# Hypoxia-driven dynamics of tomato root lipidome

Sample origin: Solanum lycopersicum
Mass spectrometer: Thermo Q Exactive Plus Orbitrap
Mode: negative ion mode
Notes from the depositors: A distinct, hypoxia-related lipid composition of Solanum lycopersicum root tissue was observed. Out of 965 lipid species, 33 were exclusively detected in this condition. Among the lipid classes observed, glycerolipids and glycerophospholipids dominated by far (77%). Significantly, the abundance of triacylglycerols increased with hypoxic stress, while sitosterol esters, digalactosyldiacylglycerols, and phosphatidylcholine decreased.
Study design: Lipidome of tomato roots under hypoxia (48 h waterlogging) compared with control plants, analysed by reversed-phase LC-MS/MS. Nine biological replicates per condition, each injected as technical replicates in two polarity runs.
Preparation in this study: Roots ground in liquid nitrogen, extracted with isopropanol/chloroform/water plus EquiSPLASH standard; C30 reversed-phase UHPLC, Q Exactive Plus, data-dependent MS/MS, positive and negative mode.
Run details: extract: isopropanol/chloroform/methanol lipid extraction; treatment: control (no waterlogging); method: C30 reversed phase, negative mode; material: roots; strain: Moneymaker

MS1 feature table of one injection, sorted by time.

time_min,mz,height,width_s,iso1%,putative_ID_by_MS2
0.06,190.928,5.4e6,7,-,
0.06,134.864,4.5e6,7,-,
0.06,132.867,4.2e6,7,-,
0.06,146.938,1.5e6,7,-,
0.09,225.897,1.2e6,9,-,
0.12,215.868,8.7e5,10,-,
0.18,100.932,2.3e6,6,-,
0.21,212.910,1.5e6,19,-,
0.23,189.920,1.6e6,44,-,
0.23,134.893,8.6e5,14,-,
0.26,100.932,2.7e6,25,-,
0.43,190.928,1.5e6,4,-,
0.52,187.097,1.2e6,6,9,
0.52,145.049,1.0e6,6,6,
0.52,117.018,1.0e6,6,-,
0.52,131.034,8.9e5,6,-,
0.62,173.925,1.2e6,44,2,
0.68,149.936,1.2e6,27,-,
0.69,116.927,8.1e6,38,0,
0.70,193.926,3.8e6,27,-,
0.70,192.928,2.3e6,28,-,
0.70,194.924,9.4e5,27,-,
0.75,100.932,3.1e6,17,-,
0.75,118.923,2.0e6,42,1,
0.80,115.919,1.6e7,43,0,
0.80,144.922,1.3e7,42,-,
0.80,116.927,8.7e6,7,0,
0.80,116.920,1.9e6,43,8,
0.80,145.923,1.5e6,42,10,
0.80,145.930,9.3e5,42,-,
0.80,113.925,8.3e5,16,-,
0.84,134.893,3.2e6,7,-,
0.84,136.890,9.6e5,12,-,
0.87,112.984,5.4e7,12,2,
0.87,128.958,1.8e7,14,2,
0.87,102.955,7.5e6,8,-,
0.87,118.929,4.4e6,11,-,
0.87,211.018,3.4e6,14,-,
0.87,104.952,3.1e6,8,-,
0.87,180.972,2.9e6,9,-,
0.87,261.995,1.9e6,14,-,
0.87,277.908,1.9e6,14,-,
0.87,229.941,1.6e6,9,-,
0.87,325.093,1.6e6,8,21,
0.87,120.926,1.3e6,13,-,
0.87,233.039,1.3e6,8,-,
0.87,170.943,1.3e6,8,-,
0.87,254.906,1.3e6,8,-,
0.87,264.935,1.2e6,8,-,
0.87,291.081,1.1e6,14,-,
0.87,119.946,1.1e6,6,-,
0.87,238.932,1.1e6,6,-,
0.87,248.960,1.1e6,9,-,
0.87,491.141,1.1e6,14,-,
0.89,139.006,2.3e7,9,4,
0.89,269.044,1.9e7,8,10,
0.89,279.072,1.8e7,14,12,
0.89,213.963,1.3e7,11,8,
0.89,110.974,8.5e6,9,-,
0.89,241.012,7.6e6,8,9,
0.89,219.014,5.6e6,14,9,
0.89,251.041,5.3e6,12,-,
0.89,108.901,5.0e6,8,-,
0.89,332.059,4.2e6,8,13,
0.89,110.898,3.2e6,8,-,
0.89,233.066,3.2e6,12,-,
0.89,342.088,3.0e6,14,-,C12H16N5O5S-
0.89,208.985,2.3e6,9,7,
0.89,129.018,1.8e6,15,-,
0.89,347.163,1.5e6,9,-,
0.89,173.008,1.1e6,12,-,
0.89,481.112,1.1e6,8,-,
0.89,150.886,1.0e6,6,-,
0.89,126.904,9.6e5,8,-,
0.89,152.883,9.4e5,8,-,
0.89,343.176,8.9e5,12,-,
0.94,170.832,3.1e7,8,5,
0.94,168.835,2.0e7,8,-,
0.94,174.828,7.4e6,8,-,
0.94,176.825,2.1e6,8,-,
0.94,173.081,1.6e6,14,-,
0.94,371.099,8.4e5,11,-,
0.97,137.023,2.4e7,14,8,
0.97,180.861,9.8e6,8,6,
0.97,178.864,8.3e6,8,-,
0.97,136.871,7.0e6,8,6,
0.97,134.874,6.3e6,8,-,
0.97,184.857,1.8e6,6,-,
0.97,140.867,1.5e6,6,-,
0.97,181.071,8.9e5,14,-,
0.99,188.893,7.9e6,6,-,
0.99,444.946,7.0e6,12,8,
0.99,190.890,6.3e6,8,-,
0.99,269.140,4.1e6,14,16,C14H21O5-
0.99,144.903,3.1e6,8,-,
0.99,146.900,3.0e6,6,-,
0.99,192.889,2.8e6,8,-,
0.99,305.097,2.5e6,17,-,
0.99,179.028,2.2e6,14,-,
0.99,266.910,2.2e6,8,-,
0.99,256.881,1.4e6,6,-,
0.99,158.978,1.3e6,15,-,
0.99,268.907,1.3e6,6,-,
0.99,148.899,1.2e6,6,-,
0.99,258.878,1.2e6,6,-,
0.99,247.055,1.1e6,15,-,
0.99,357.192,1.1e6,12,-,
0.99,187.039,1.1e6,15,-,
0.99,282.884,1.1e6,6,-,
1.02,198.922,3.6e7,9,3,
1.02,163.033,2.3e7,11,8,
1.02,154.932,1.6e7,9,-,
1.02,202.918,1.4e7,9,3,
1.02,316.958,1.2e7,8,10,
1.02,156.929,9.7e6,9,15,
1.02,121.028,7.1e6,9,10,
1.02,270.953,6.2e6,6,-,
1.02,110.942,5.1e6,8,-,
1.02,320.954,4.7e6,6,-,
1.02,272.950,3.9e6,5,-,
1.02,443.265,3.0e6,8,22,C23H39O8-
1.02,112.939,2.9e6,6,16,
1.02,306.929,2.2e6,6,-,
1.02,274.949,2.1e6,6,-,
1.02,260.924,2.0e6,6,-,
1.02,226.962,1.8e6,5,-,
1.02,187.097,1.7e6,11,-,
1.02,211.097,1.7e6,9,-,
1.02,384.946,1.6e6,6,-,
1.02,343.112,1.5e6,9,-,
1.02,284.986,1.3e6,6,-,
1.02,151.039,1.3e6,9,-,
1.02,115.019,1.3e6,8,-,
1.02,242.176,1.3e6,6,-,
1.02,131.070,1.2e6,9,-,
1.02,299.150,1.2e6,17,-,
1.02,134.006,1.2e6,18,-,
1.02,205.044,1.1e6,8,-,
1.02,229.144,1.1e6,11,-,
1.02,171.102,8.8e5,11,-,
1.02,361.123,8.6e5,9,-,
1.02,248.039,8.5e5,8,-,
1.05,250.048,9.3e6,9,12,
1.05,138.019,8.5e6,9,8,
1.05,333.128,7.6e6,9,21,
1.05,219.059,5.7e6,9,11,
1.05,145.086,2.5e6,9,-,
1.05,209.039,2.4e6,8,-,
1.05,131.060,2.4e6,9,-,
1.05,329.234,2.3e6,9,-,
1.05,174.955,1.5e6,52,-,
1.05,325.059,1.1e6,9,-,
1.05,185.081,1.0e6,11,-,
1.05,360.175,1.0e6,8,-,
1.05,321.901,9.6e5,9,-,
1.05,481.229,8.6e5,6,-,
1.07,232.044,7.9e7,9,12,
1.07,150.001,2.9e7,9,7,
1.07,201.113,6.7e6,9,11,
1.07,188.028,5.4e6,9,13,
1.07,262.959,1.9e6,5,-,
1.07,160.935,1.8e6,6,-,
1.07,319.904,1.3e6,9,-,
1.07,171.946,1.0e6,5,-,
1.07,331.113,9.8e5,12,-,
1.07,327.218,9.8e5,12,-,
1.07,169.086,8.4e5,11,-,
1.10,165.978,2.4e8,8,7,
1.10,315.127,5.0e7,9,15,
1.10,158.974,4.6e7,14,4,
1.10,329.133,4.1e7,9,19,
1.10,221.082,6.0e6,8,14,
1.10,159.975,5.0e6,16,9,
1.10,263.086,3.9e6,9,10,
1.10,166.978,3.7e6,8,-,
1.10,496.120,3.4e6,6,28,
1.10,152.034,3.3e6,8,-,
1.10,164.017,2.4e6,6,-,
1.10,156.980,2.1e6,16,-,
1.10,489.116,1.9e6,6,31,
1.10,345.128,1.7e6,17,21,
1.10,375.139,1.5e6,9,-,
1.10,363.139,1.5e6,9,-,
1.10,228.984,1.5e6,16,-,
1.10,431.201,1.4e6,9,27,
1.10,377.037,1.4e6,8,-,
1.10,162.024,1.3e6,19,-,
1.10,443.126,1.2e6,6,-,
1.10,449.210,1.2e6,8,-,
1.10,133.922,1.2e6,62,-,
1.10,117.935,1.2e6,46,-,
1.10,375.021,1.2e6,8,-,
1.10,357.128,1.1e6,11,26,
1.10,181.973,1.0e6,8,-,
1.10,233.075,1.0e6,9,-,
1.10,387.175,9.9e5,9,-,
1.10,265.905,9.7e5,6,-,
1.10,645.268,9.1e5,5,-,
1.10,403.170,9.0e5,9,-,
1.10,355.213,8.7e5,14,-,
1.12,323.223,1.8e7,9,20,C19H31O4-
1.12,183.102,6.7e6,9,11,
1.12,247.091,6.6e6,8,14,
1.12,173.117,2.6e6,11,-,
1.12,253.145,1.9e6,9,12,C14H21O4-
1.12,277.102,1.6e6,8,-,
1.12,413.191,1.4e6,9,29,
1.12,319.149,1.4e6,8,-,
1.12,295.155,1.1e6,9,-,
1.12,369.229,1.1e6,9,24,
1.12,166.050,9.3e5,9,-,
1.15,375.175,4.7e6,6,20,
1.15,193.086,2.7e6,8,-,
1.15,309.171,2.6e6,8,-,
1.15,357.229,2.4e6,8,-,
1.15,223.134,2.2e6,8,-,C13H19O3-
1.15,309.207,2.0e6,9,21,
1.15,337.202,1.9e6,9,17,C19H29O5-
1.15,409.159,1.9e6,8,21,
1.15,336.074,1.6e6,8,-,
1.15,357.165,1.3e6,8,-,
1.15,207.102,1.0e6,11,-,
1.15,299.132,9.9e5,8,-,
1.15,347.144,8.6e5,11,-,
1.15,266.005,8.3e5,8,-,
1.18,265.148,8.8e7,5,12,
1.18,293.176,8.3e7,6,18,C17H25O4-
1.18,339.218,1.4e7,6,20,
1.18,267.160,1.2e7,9,17,
1.18,261.107,6.6e6,8,14,
1.18,387.287,5.2e6,6,-,
1.18,236.105,3.6e6,6,16,
1.18,395.180,3.4e6,8,28,
1.18,321.207,3.2e6,11,17,C19H29O4-
1.18,141.091,3.0e6,9,-,
1.18,187.133,3.0e6,8,-,
1.18,587.360,2.8e6,6,-,
1.18,339.182,2.5e6,6,23,
1.18,407.169,2.5e6,6,-,
1.18,221.154,2.5e6,6,-,
1.18,311.223,2.0e6,11,17,
1.18,361.159,1.8e6,8,-,
1.18,329.161,1.7e6,9,12,
1.18,499.264,1.4e6,6,-,
1.18,251.165,1.4e6,9,-,
1.18,681.298,1.4e6,8,-,
1.18,227.129,1.3e6,13,-,C12H19O4-
1.18,475.264,1.3e6,6,26,
1.18,220.146,1.2e6,6,-,
1.18,393.085,1.2e6,8,-,
1.18,559.285,1.1e6,8,35,
1.18,371.180,1.1e6,8,-,
1.18,223.170,9.9e5,8,-,
1.18,402.222,9.1e5,6,-,
1.18,331.177,8.4e5,11,-,
1.20,296.032,3.7e7,9,16,
1.20,239.129,7.9e6,8,13,C13H19O4-
1.20,297.153,7.4e6,6,-,
1.20,341.233,6.8e6,6,21,C19H33O5-
1.20,367.192,3.9e6,8,29,
1.20,384.276,2.1e6,6,23,
1.20,663.351,1.5e6,6,-,
1.20,381.225,1.4e6,6,-,
1.20,334.058,1.3e6,6,-,
1.20,481.253,1.0e6,11,29,
1.20,455.238,9.7e5,6,-,
1.23,397.196,4.3e7,8,26,
1.23,179.107,4.0e7,8,11,
1.23,116.906,2.1e7,8,-,
1.23,118.903,2.0e7,8,-,
1.23,120.900,7.4e6,8,-,
1.23,275.123,5.1e6,12,17,
1.23,399.175,3.1e6,8,27,
1.23,485.248,2.3e6,51,34,
1.23,443.201,2.0e6,8,25,
1.23,306.071,1.8e6,6,15,
1.23,225.113,1.8e6,8,-,
1.23,314.973,8.7e5,8,-,
1.25,557.178,2.1e6,19,42,
1.25,511.188,1.2e6,21,-,
1.25,301.166,8.5e5,8,-,
1.28,359.144,9.6e5,19,-,
1.31,440.193,7.4e6,9,21,C21H30NO9-
1.31,554.170,1.7e6,9,31,
1.33,394.187,4.7e6,29,18,C20H28NO7-
1.33,508.180,4.4e6,9,24,
1.36,112.984,1.3e7,11,-,
1.36,309.174,4.1e6,8,13,
1.36,293.213,1.3e6,30,21,
1.49,328.004,1.6e7,10,15,
1.49,193.926,3.6e6,687,-,
1.49,149.936,1.4e6,41,-,
1.49,359.208,1.4e6,22,17,
1.49,117.918,8.9e5,38,-,
1.49,114.933,8.7e5,76,-,
1.52,325.059,1.4e7,24,17,
1.52,439.052,8.5e5,27,20,
1.57,353.201,2.5e6,8,14,
1.57,468.146,1.0e6,19,27,
1.60,323.223,9.1e6,29,22,
1.60,289.138,2.4e6,22,-,
1.65,112.984,1.3e7,14,-,
1.70,383.223,1.1e6,30,-,
1.73,317.133,3.2e7,22,18,
1.73,397.227,1.5e6,8,17,
1.73,431.126,1.1e6,21,28,
1.76,158.974,2.1e7,26,-,
1.76,303.154,9.1e6,24,19,
1.76,443.201,2.1e6,25,28,
1.76,425.227,1.1e6,35,27,
1.78,293.180,5.8e6,10,14,
1.81,112.984,1.3e7,10,-,
1.81,325.184,3.2e6,42,22,
1.81,233.154,3.0e6,21,16,
1.81,101.932,9.7e5,102,-,
2.10,295.228,6.4e6,34,19,
2.10,413.191,3.1e6,27,24,
2.13,113.925,1.6e6,71,-,
2.16,118.923,1.2e6,14,-,
2.26,564.331,1.7e6,34,32,LPC 18:2; C26H50NO7P [M+HCOO]-
2.29,118.923,1.5e6,24,-,
2.32,133.922,1.1e6,26,-,
2.34,476.278,1.8e6,30,29,LPE 18:2; C23H44NO7P [M-H]-
2.40,189.920,1.8e6,248,-,
2.42,250.145,2.0e6,24,15,
2.45,317.169,1.2e7,26,19,
2.50,465.258,9.0e6,32,29,
2.50,397.196,9.2e5,29,-,
2.50,511.264,9.0e5,30,40,
2.53,625.241,9.0e5,30,42,
2.58,369.207,8.7e5,32,23,
2.61,133.922,1.1e6,10,-,
2.61,467.238,8.8e5,32,30,
2.69,371.223,8.4e5,27,23,C23H31O4-
2.72,353.212,3.1e7,29,26,
2.72,100.932,6.4e6,8,-,
2.72,118.923,1.3e6,30,-,
2.72,474.023,9.3e5,32,27,
2.80,133.922,1.3e6,11,-,
2.82,117.918,1.2e6,107,-,
2.85,331.185,8.1e6,22,21,
2.85,339.200,2.5e6,43,22,
2.88,469.286,1.3e7,13,32,
2.88,100.932,9.2e6,171,-,
2.88,192.928,2.4e6,616,-,
2.88,149.936,1.3e6,162,-,
2.93,485.281,6.7e6,16,35,
2.96,158.974,2.3e7,45,-,
2.96,194.924,8.9e5,618,-,
2.98,369.244,1.9e6,27,30,
2.98,666.229,1.6e6,14,37,
2.98,100.925,8.3e5,131,8,
3.01,115.919,3.8e7,533,0,
3.01,165.978,3.5e7,32,8,
3.01,144.922,2.4e7,532,1,
3.01,116.927,1.7e7,535,-,
3.01,325.059,1.2e7,22,17,
3.01,132.922,1.2e7,535,-,
3.01,501.258,4.8e6,18,35,
3.01,116.920,4.3e6,198,-,
3.01,145.923,2.9e6,335,10,
3.01,150.001,2.6e6,11,8,
3.01,113.925,1.9e6,22,-,
3.01,328.004,1.5e6,24,-,
3.01,133.922,1.4e6,14,-,
3.01,142.928,1.3e6,323,-,
3.01,145.930,1.2e6,262,-,
3.01,440.093,9.4e5,19,23,
3.01,114.933,8.7e5,48,-,
3.04,493.290,1.0e6,51,-,
3.06,540.331,2.7e6,32,25,
3.06,101.932,1.2e6,134,7,
3.06,487.243,1.0e6,16,38,
3.17,444.125,1.1e6,19,-,
3.19,158.974,2.4e7,61,-,
3.19,452.278,3.4e6,27,24,LPE 16:0; C21H44NO7P [M-H]-
3.19,113.925,1.6e6,26,-,
3.33,573.390,2.5e6,34,28,
3.38,401.233,3.2e6,26,31,
3.38,355.228,1.4e6,26,24,
3.46,485.338,4.6e6,27,27,
3.54,321.211,1.7e6,14,18,
3.57,134.893,1.7e6,13,-,
3.57,118.923,1.5e6,34,-,
3.57,113.925,1.3e6,13,-,
3.60,219.175,5.2e7,19,16,
3.60,345.201,3.2e6,29,-,
3.60,488.227,1.6e6,16,33,
3.60,199.850,9.6e5,197,24,
3.62,265.181,1.8e6,19,16,C16H25O3-
3.65,320.079,1.6e7,8,17,
3.65,131.060,8.7e5,18,-,
3.70,134.893,1.5e6,21,-,
3.73,112.984,1.8e7,142,-,
3.73,303.899,1.0e6,126,24,
3.75,133.922,1.0e6,34,-,
4.05,133.922,9.5e5,8,-,
4.10,118.923,1.3e6,10,-,
4.37,158.974,2.4e7,22,-,
4.42,339.233,1.9e7,22,25,
